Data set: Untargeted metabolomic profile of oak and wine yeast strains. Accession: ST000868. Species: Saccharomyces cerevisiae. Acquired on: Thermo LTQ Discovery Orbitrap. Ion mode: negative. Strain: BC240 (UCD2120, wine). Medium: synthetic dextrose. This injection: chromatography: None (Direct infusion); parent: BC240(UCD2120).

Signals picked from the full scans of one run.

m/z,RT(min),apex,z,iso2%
456.809,0.10,4.8e4,-,-
217.910,0.10,3.3e4,-,-
96.960,0.10,1.9e7,1,-
216.910,0.10,2.4e6,-,-
307.195,0.10,1.2e6,1,5
338.989,0.10,3.7e5,-,-
314.877,0.10,2.1e5,-,-
174.938,0.10,1.3e5,-,-
472.783,0.10,8.4e4,-,-
191.020,0.10,6.3e4,-,-
356.990,0.10,5.8e4,-,-
278.027,0.10,3.5e4,-,-
279.164,0.11,6.1e5,1,-
271.228,0.11,1.2e5,-,-
450.800,0.11,7.5e4,-,-
176.937,0.11,2.8e4,-,-
321.511,0.11,2.0e4,-,-
265.148,0.12,4.0e5,-,-
156.927,0.12,6.2e4,-,-
565.049,0.12,4.8e4,-,-
411.243,0.12,4.8e4,-,-
115.004,0.12,3.6e4,-,-
164.072,0.12,2.7e4,-,-
79.958,0.13,2.8e6,-,-
354.830,0.13,6.9e4,-,-
199.171,0.13,5.7e4,-,-
428.819,0.13,3.3e4,-,-
227.202,0.14,8.4e5,1,-
196.924,0.14,4.6e5,-,-
85.030,0.14,1.5e5,-,-
143.047,0.14,1.0e5,-,-
266.958,0.14,6.0e4,-,-
205.036,0.14,3.8e4,-,-
83.014,0.14,3.5e4,-,-
96.961,0.14,2.1e7,-,-
194.928,0.14,6.7e6,-,-
352.834,0.14,4.1e5,-,-
330.851,0.14,2.4e5,-,-
130.088,0.14,1.1e5,-,-
116.072,0.14,1.1e5,-,-
